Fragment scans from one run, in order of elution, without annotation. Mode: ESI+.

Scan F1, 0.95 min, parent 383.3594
[158.0934,20]
[175.1190,16]
[181.1002,15]
[183.1130,72]
[208.1073,10]
[209.0922,50]
[210.0998,12]
[211.1078,20]
[213.1229,9]
[226.1163,9]
[228.1334,11]
[240.1444,58]
[251.1140,54]
[255.1435,22]
[257.1608,22]
[268.1394,100]
[269.1257,16]
[286.1504,84]
[287.1521,15]
[297.1911,15]
[323.1729,10]
[324.1534,21]
[326.1678,9]
[343.1977,28]
[349.1468,14]
[355.2071,9]
[368.1922,25]

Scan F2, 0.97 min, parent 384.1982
[158.0923,6]
[175.1184,10]
[181.0978,14]
[183.1126,17]
[209.0916,33]
[210.0955,8]
[211.1078,6]
[223.1194,14]
[224.1201,6]
[226.1195,10]
[240.1460,62]
[241.1178,7]
[241.1479,8]
[251.1135,17]
[255.1437,11]
[257.1610,13]
[268.1400,100]
[269.1260,10]
[269.1436,17]
[286.1500,63]
[287.1550,9]
[297.1929,9]
[308.1721,6]
[323.1699,11]
[324.1555,23]
[325.1561,7]
[325.1843,6]
[326.1714,7]
[349.1502,7]

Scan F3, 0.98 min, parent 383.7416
[181.0977,13]
[183.1126,10]
[206.0917,11]
[208.1081,6]
[209.0921,45]
[210.0970,6]
[213.1222,9]
[223.1202,12]
[226.1185,11]
[240.1456,61]
[241.1165,12]
[243.1262,5]
[251.1141,27]
[252.1180,6]
[255.1457,21]
[256.1471,5]
[268.1408,100]
[269.1243,9]
[269.1441,13]
[286.1508,57]
[287.1528,10]
[295.1726,5]
[323.1706,8]
[324.1539,11]
[349.1497,8]
[351.1772,5]
[366.1769,13]

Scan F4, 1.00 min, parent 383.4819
[181.0979,6]
[183.1121,5]
[185.1089,4]
[206.0941,5]
[209.0920,29]
[210.0997,7]
[213.1273,6]
[223.1201,15]
[226.1182,12]
[227.1040,6]
[240.1451,73]
[241.1184,12]
[241.1499,15]
[251.1135,26]
[252.1143,5]
[255.1439,12]
[256.1462,6]
[268.1399,100]
[269.1245,11]
[269.1445,22]
[277.1425,5]
[286.1505,62]
[287.1559,8]
[308.1710,4]
[324.1561,27]
[341.1817,5]
[349.1488,10]
[366.1791,5]

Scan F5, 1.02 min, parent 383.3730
[181.1004,5]
[195.1130,5]
[206.0919,5]
[208.1085,7]
[209.0921,34]
[210.0955,7]
[223.1186,19]
[226.1180,13]
[240.1455,64]
[241.1259,6]
[241.1473,8]
[251.1139,30]
[255.1460,12]
[256.1481,6]
[268.1401,100]
[269.1248,10]
[269.1432,11]
[286.1504,41]
[287.1540,11]
[323.1745,8]
[324.1538,22]
[325.1611,7]
[355.2047,6]

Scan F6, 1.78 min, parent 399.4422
[158.0927,19]
[159.0973,3]
[175.1194,24]
[197.1287,100]
[198.1322,9]
[225.1228,18]
[242.1832,3]
[250.1182,4]
[253.1663,5]
[269.1236,7]
[270.1923,12]
[271.1759,25]
[272.1710,3]
[281.1551,4]
[282.1482,4]
[285.1353,6]
[286.1430,4]
[291.1771,3]
[304.1754,14]
[305.1793,3]
[311.2068,12]
[312.2107,3]
[317.1689,3]
[339.2024,5]
[340.1849,6]
[341.1818,3]
[353.2262,4]
[357.2136,13]
[371.2265,8]
[381.2244,6]
[382.2079,25]
[383.2100,8]

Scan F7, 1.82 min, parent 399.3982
[175.1192,45]
[197.1287,100]
[198.1331,43]
[207.1130,16]
[225.1243,22]
[242.1882,31]
[270.1925,41]
[271.1755,24]
[281.1616,17]
[285.1342,39]
[300.1531,16]
[304.1758,87]
[305.1797,17]
[339.1992,19]
[340.1880,17]
[357.2137,26]
[358.2162,19]
[371.2288,26]
[382.2064,32]

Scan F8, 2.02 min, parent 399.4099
[158.0921,24]
[175.1198,33]
[197.1285,100]
[198.1332,9]
[225.1256,28]
[226.1273,8]
[229.1189,9]
[229.1568,9]
[250.1365,13]
[270.1929,21]
[271.1763,41]
[293.1149,11]
[311.2066,18]
[339.2003,10]
[340.1859,9]
[349.2039,9]
[357.2127,24]
[358.2171,11]
[365.2039,7]
[382.2079,41]

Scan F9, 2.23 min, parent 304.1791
[172.1144,6]
[200.1089,8]
[217.1334,48]
[218.1392,7]
[244.1439,5]
[245.1284,100]
[246.1321,13]
[249.0991,8]
[287.1496,10]
[304.1776,29]

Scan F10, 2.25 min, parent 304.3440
[172.1130,4]
[175.0878,5]
[200.1066,8]
[216.1501,3]
[217.1337,39]
[218.1371,6]
[244.1471,5]
[245.1289,100]
[246.1304,18]
[259.1558,4]
[262.1528,3]
[270.1244,2]
[286.1664,2]
[287.1503,9]

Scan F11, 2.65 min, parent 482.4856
[173.0929,23]
[185.1658,6]
[195.1151,3]
[213.1590,6]
[262.1191,6]
[270.1451,100]
[271.1475,15]
[272.1507,3]
[279.1456,3]
[284.1586,2]

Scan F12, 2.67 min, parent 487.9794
[201.1237,100]
[229.1165,43]
[237.1351,70]
[240.0990,25]
[250.8124,37]
[254.1622,35]
[255.1446,90]
[260.1589,41]
[272.1727,35]
[313.1663,27]
[322.1890,30]
[359.7224,29]
[368.2330,59]
[380.1927,53]
[380.6888,26]
[407.1612,31]
[455.1908,45]
[466.2118,38]
[466.2672,27]
[482.3056,73]
[483.3077,61]

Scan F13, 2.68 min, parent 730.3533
[255.1449,12]
[272.1700,5]
[278.1128,5]
[391.1997,6]
[487.7784,9]
[515.2538,5]
[689.3269,3]
[728.3597,3]
[730.3505,100]

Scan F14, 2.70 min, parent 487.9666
[201.1235,76]
[211.1414,47]
[212.1026,53]
[229.1183,65]
[237.1347,55]
[240.0957,46]
[255.1454,79]
[260.1623,66]
[270.1417,42]
[312.1726,51]
[313.8558,46]
[331.1801,47]
[347.2213,44]
[350.1937,61]
[403.2033,39]
[425.2056,41]
[454.2484,40]
[460.2079,39]
[478.2624,61]
[478.7595,39]
[481.2377,45]
[482.3070,100]
[483.3080,58]

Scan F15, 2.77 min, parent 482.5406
[173.0927,27]
[185.1651,10]
[213.1589,8]
[270.1454,100]
[271.1483,19]
[272.1511,3]

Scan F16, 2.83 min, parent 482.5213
[156.0772,4]
[173.0930,17]
[174.0964,7]
[185.1653,5]
[195.1111,4]
[197.1293,5]
[205.0937,5]
[213.1239,3]
[213.1604,7]
[225.1238,5]
[243.1335,6]
[244.1302,3]
[270.1452,100]
[271.1483,13]
[306.1499,3]

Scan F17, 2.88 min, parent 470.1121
[147.1155,18]
[183.1134,34]
[197.1282,32]
[211.1068,31]
[225.1220,19]
[226.1547,21]
[228.1703,17]
[242.1888,16]
[244.1306,17]
[244.1655,66]
[245.1692,16]
[246.1820,46]
[247.1828,14]
[258.1818,32]
[260.1969,100]
[261.1982,15]
[293.1676,16]
[308.2042,18]
[324.1949,17]
[339.7068,18]
[341.1823,17]
[342.1802,20]
[377.2170,19]
[380.1920,16]
[410.2219,15]
[413.7143,23]
[414.1718,15]
[423.2071,20]
[423.7064,28]
[457.2113,15]
[468.2831,29]

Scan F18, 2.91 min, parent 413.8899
[159.0925,7]
[166.0623,4]
[175.1194,6]
[176.0825,14]
[185.1042,7]
[197.1280,11]
[201.1239,6]
[204.0755,7]
[212.1399,5]
[221.1033,100]
[222.1078,12]
[235.1193,5]
[237.1345,6]
[244.1272,6]
[249.0988,76]
[250.1021,7]
[253.1307,7]
[254.1611,13]
[255.1459,8]
[255.1666,5]
[267.1104,4]
[272.1718,39]
[273.1725,6]
[286.1870,12]
[298.1785,6]
[303.1448,11]
[303.2138,6]
[304.1512,6]
[314.2078,10]
[338.1913,4]
[348.1667,7]
[365.1919,21]
[366.1951,10]
[383.2383,10]
[400.2665,52]
[401.2670,11]

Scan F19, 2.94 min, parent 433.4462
[166.0869,3]
[167.0896,2]
[181.0976,5]
[206.0931,2]
[208.1084,1]
[209.0923,17]
[210.0952,3]
[223.1207,4]
[226.1185,3]
[227.1029,4]
[240.1454,8]
[241.1492,2]
[244.1312,2]
[245.1310,1]
[251.1143,15]
[252.0985,2]
[252.1168,2]
[259.1574,1]
[262.1544,2]
[263.1389,2]
[268.1403,15]
[269.1241,7]
[269.1429,3]
[270.1292,1]
[286.1514,100]
[287.1530,15]
[288.1544,1]
[291.1346,2]
[305.1608,12]
[306.1631,1]
[328.1647,1]
[373.1865,2]
[374.1710,3]
[375.1734,1]
[399.1660,2]
[416.1927,2]

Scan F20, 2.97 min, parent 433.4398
[166.0861,6]
[181.0974,4]
[206.0936,2]
[208.1084,1]
[209.0926,18]
[210.0956,2]
[223.1185,4]
[226.1183,5]
[227.1019,2]
[227.1212,1]
[240.1454,8]
[251.1137,11]
[252.0994,2]
[252.1161,2]
[262.1544,1]
[263.1394,2]
[264.1407,1]
[268.1404,13]
[269.1250,7]
[269.1418,3]
[286.1515,100]
[287.1541,14]
[288.1561,2]
[291.1344,2]
[305.1615,10]
[306.1630,2]
[328.1642,2]
[373.1870,2]
[374.1707,4]
[399.1658,2]
[416.1921,2]

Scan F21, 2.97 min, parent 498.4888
[158.0937,9]
[175.1195,62]
[176.1204,7]
[183.1117,5]
[197.1292,38]
[198.1336,5]
[212.1391,5]
[213.1606,5]
[215.1397,4]
[225.1239,9]
[239.1505,5]
[255.1460,12]
[257.1612,100]
[258.1641,15]
[271.1771,10]
[274.1880,8]
[296.1974,7]
[297.1996,4]
[324.1920,17]
[370.2440,9]
[433.2191,10]
[456.2845,12]
[457.2834,7]
[480.2924,9]
[481.2750,5]
[496.2861,31]

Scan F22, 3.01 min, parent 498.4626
[158.0932,10]
[175.1191,41]
[197.1290,42]
[213.1252,6]
[215.1395,6]
[225.1231,9]
[239.1499,5]
[255.1453,17]
[257.1609,100]
[258.1648,12]
[271.1773,5]
[274.1880,10]
[296.1967,10]
[324.1919,14]
[325.1946,6]
[456.2799,14]
[480.2961,8]
[496.2880,35]

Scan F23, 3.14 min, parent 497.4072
[175.1208,18]
[183.1137,21]
[197.1293,36]
[211.1079,16]
[213.1239,29]
[255.1459,100]
[271.1771,27]
[272.1749,33]
[276.1609,20]
[292.1610,19]
[309.1574,18]
[320.1904,19]
[324.1889,19]
[327.1770,17]
[392.1873,39]
[425.8972,19]
[437.7336,18]
[441.2371,21]
[454.2611,17]
[477.7465,29]
[481.2559,28]
[486.2369,18]
[487.7795,56]
[488.2784,29]
[495.2604,18]

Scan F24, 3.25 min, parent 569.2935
[196.1342,9]
[210.1125,9]
[226.1255,7]
[230.1396,8]
[244.1303,11]
[245.1857,17]
[277.1909,6]
[284.1581,10]
[323.1965,100]
[324.1996,20]
[327.1667,9]
[353.2059,16]
[357.2108,5]
[371.2184,31]
[372.2222,7]
[389.2290,14]
[533.2696,11]
[551.2794,10]
[553.2525,5]
[567.2853,7]
[569.3008,9]

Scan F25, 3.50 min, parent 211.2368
[153.0681,19]
[154.0754,96]
[155.0781,20]
[183.1493,100]
[184.1515,21]
[194.1198,31]

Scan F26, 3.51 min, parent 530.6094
[175.1192,9]
[203.1026,8]
[211.1436,11]
[212.1420,9]
[213.1417,6]
[230.1502,14]
[231.1138,22]
[244.1284,10]
[245.1342,8]
[255.1452,100]
[256.1475,14]
[268.1324,6]
[272.1716,16]
[367.2042,7]
[402.2109,6]
[462.2335,6]
[486.2755,6]
[488.2494,9]

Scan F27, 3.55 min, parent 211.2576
[154.0754,35]
[155.1542,11]
[167.1525,11]
[183.1498,100]
[194.1188,17]
[209.1288,12]

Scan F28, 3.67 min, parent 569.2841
[175.1196,2]
[211.1445,3]
[212.1410,1]
[213.1230,1]
[244.1636,1]
[245.1242,2]
[253.9992,4]
[255.1453,30]
[256.1491,3]
[260.1975,1]
[264.0563,4]
[270.1227,7]
[270.1460,2]
[271.1315,2]
[272.1718,5]
[274.1380,1]
[282.0656,2]
[298.1201,4]
[310.0582,2]
[311.0639,2]
[327.1683,1]
[343.2092,2]
[353.2136,1]
[356.0647,7]
[356.2183,1]
[357.0693,2]
[359.6973,1]
[360.7000,1]
[361.2000,1]
[466.7502,1]
[490.2772,2]
[523.2756,1]
[527.2619,1]
[567.2888,2]
[567.3555,1]
[569.2827,100]

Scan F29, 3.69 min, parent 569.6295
[158.0934,2]
[175.1199,5]
[211.1454,6]
[212.1404,5]
[213.1236,5]
[229.1194,2]
[230.1498,8]
[254.1607,3]
[255.1457,100]
[256.1483,11]
[257.1502,2]
[270.1242,17]
[271.1274,5]
[272.1721,17]
[287.1974,2]
[298.1174,4]
[306.1221,2]
[327.1661,2]
[343.2026,2]
[359.6974,2]
[465.7610,2]
[490.2770,2]
[491.2791,2]
[527.2586,4]
[550.2946,2]
[552.2568,3]
[567.2752,3]
[567.3290,2]

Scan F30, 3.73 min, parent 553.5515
[166.0867,22]
[167.0896,2]
[186.0918,1]
[231.1131,51]
[232.1165,7]
[244.1297,2]
[259.1078,6]
[260.1095,1]
[270.1447,2]
[277.1186,100]
[277.1548,7]
[278.1216,18]
[278.1561,2]
[279.1250,3]
[349.6677,2]
[412.2092,1]
[431.2244,1]
[478.2586,1]
[489.7673,1]
[496.2759,1]
[498.2597,1]
[524.2614,1]
[532.7706,1]
[541.2891,1]
[550.2961,1]

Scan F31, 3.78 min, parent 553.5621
[166.0863,18]
[181.0991,9]
[204.1382,6]
[209.0923,6]
[211.1444,36]
[212.1474,8]
[231.1131,52]
[244.1321,7]
[249.1607,18]
[259.1078,9]
[270.1425,10]
[277.1182,89]
[277.1554,100]
[278.1224,19]
[278.1579,13]
[323.2061,7]
[341.1815,9]
[343.1988,6]
[344.1801,11]
[403.2269,6]
[404.2133,6]
[419.8976,7]
[425.2477,7]
[431.7299,7]
[432.2402,8]
[439.2460,7]
[446.7492,6]
[487.2860,7]
[489.2696,10]
[491.7310,6]
[501.2567,15]
[501.7579,6]
[502.2410,6]
[534.7750,7]
[535.2347,6]
[551.2949,9]

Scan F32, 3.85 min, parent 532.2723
[181.0963,8]
[197.1286,8]
[201.1231,8]
[209.0918,15]
[211.1450,9]
[226.1196,9]
[240.1457,21]
[251.1143,30]
[256.1269,8]
[265.1555,16]
[268.1403,71]
[269.1440,11]
[274.1390,13]
[275.1616,9]
[286.1508,17]
[305.1584,7]
[314.1739,7]
[322.1877,13]
[339.2131,8]
[350.1792,14]
[367.2102,10]
[383.2027,13]
[385.2178,100]
[386.2208,11]
[397.9056,7]
[398.2101,9]
[444.2224,7]
[475.7355,7]
[477.2660,8]
[494.2372,8]
[497.2371,7]
[500.7629,33]
[501.2662,24]
[501.7640,16]
[529.2939,8]
[530.2691,33]

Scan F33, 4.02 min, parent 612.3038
[156.0777,9]
[173.0930,1]
[183.1498,1]
[197.1288,2]
[207.1246,7]
[231.1132,2]
[235.1190,30]
[236.1219,4]
[245.1306,2]
[253.1301,100]
[254.1324,20]
[255.1352,2]
[259.1076,2]
[270.1449,1]
[297.1252,1]
[309.1393,1]
[330.1808,2]
[352.1962,6]
[353.2011,1]
[358.1771,5]
[359.1811,2]
[391.1967,3]
[401.1817,1]
[449.2827,1]
[452.1765,1]
[455.2286,4]
[457.2255,2]
[491.7389,1]
[564.2910,2]
[592.2857,2]
[593.2934,1]
[609.3379,2]
[609.3679,1]
[609.7681,1]
[610.2975,59]
[612.3015,5]

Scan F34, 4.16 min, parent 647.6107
[147.1150,16]
[233.1647,16]
[241.0799,19]
[242.1857,16]
[244.1294,11]
[260.1967,100]
[261.1988,13]
[270.1446,26]
[322.1821,12]
[344.1888,12]
[360.1545,30]
[361.1584,14]
[363.1747,11]
[383.1982,10]
[384.1847,9]
[388.1489,91]
[389.1537,27]
[390.2027,10]
[398.1973,11]
[407.2660,42]
[436.2210,15]
[465.2502,18]
[473.2402,21]
[474.2290,12]
[496.2789,10]
[501.2312,11]
[513.2450,12]
[517.2428,10]
[523.2473,9]
[525.2636,10]
[566.3246,12]
[572.3118,9]
[589.2795,10]
[628.3510,10]
[629.3101,16]
[645.3378,15]

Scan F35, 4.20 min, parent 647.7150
[233.1640,25]
[240.0965,13]
[241.0829,17]
[242.1853,14]
[244.1286,10]
[247.1414,13]
[260.1963,76]
[270.1443,13]
[360.1560,29]
[361.1575,11]
[364.2235,21]
[370.1962,12]
[381.2120,13]
[388.1488,100]
[389.1537,25]
[397.2009,11]
[407.2639,37]
[408.2697,15]
[419.2048,12]
[423.7450,14]
[426.2032,12]
[447.2447,13]
[449.2607,10]
[454.2217,12]
[459.9123,14]
[473.2399,26]
[487.9221,11]
[489.2693,12]
[492.2466,12]
[501.2321,11]
[512.2808,11]
[522.7409,12]
[523.2758,10]
[614.3081,11]
[629.3217,13]
[645.3386,12]

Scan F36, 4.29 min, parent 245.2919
[153.0642,12]
[154.0750,96]
[172.1127,42]
[173.1151,22]
[189.1407,19]
[217.1336,100]
[218.1358,19]

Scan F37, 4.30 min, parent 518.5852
[147.1152,10]
[148.1183,3]
[186.0924,3]
[213.1252,7]
[225.1574,4]
[229.1172,4]
[231.1127,87]
[232.1166,15]
[233.1631,7]
[242.1872,18]
[243.1709,7]
[245.1281,3]
[259.1077,25]
[260.1093,3]
[260.1968,100]
[261.1611,3]
[261.1995,18]
[263.1394,4]
[270.1806,5]
[289.1548,3]
[344.1986,5]
[354.1767,5]
[372.1893,4]
[407.2642,10]
[408.2668,3]
[417.2447,4]
[418.2495,3]
[439.2648,4]
[467.2610,6]
[500.2858,6]
[501.2812,3]
[516.3020,3]

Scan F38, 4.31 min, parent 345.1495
[183.1141,25]
[184.1144,20]
[186.1252,20]
[187.1445,12]
[220.1377,29]
[223.1060,24]
[225.1345,12]
[234.1272,13]
[245.1875,17]
[260.1980,13]
[271.1422,18]
[271.2130,19]
[279.1447,25]
[281.1611,37]
[297.1543,21]
[299.0490,17]
[326.1819,42]
[336.1663,100]
[337.1681,21]

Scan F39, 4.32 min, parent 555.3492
[185.1654,9]
[213.1239,7]
[213.1605,13]
[227.1030,6]
[229.1546,3]
[235.1075,3]
[241.0961,4]
[244.1293,100]
[245.1319,13]
[247.1106,5]
[253.1283,4]
[312.2317,3]
[326.1762,4]
[340.1583,3]
[343.1977,13]
[344.2000,3]
[354.1762,5]

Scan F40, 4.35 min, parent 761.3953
[270.1444,5]
[341.1783,4]
[474.1993,4]
[587.2804,5]
[744.3781,4]
[759.3679,4]
[759.4095,4]
[759.4385,4]
[761.3934,100]

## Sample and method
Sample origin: Sorangium cellulosum
MS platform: maXis 4G
Medium: H medium
Extract: culture extract
Strain: So ceGT47
Method: SPL-MS2
Dataset: Sorangium cellulosum So ce38 and So ceGT47, various media, auto-MS2 and SPL-MS2
Tags: myxobacteria, Sorangium cellulosum, SPL-MS2
MassIVE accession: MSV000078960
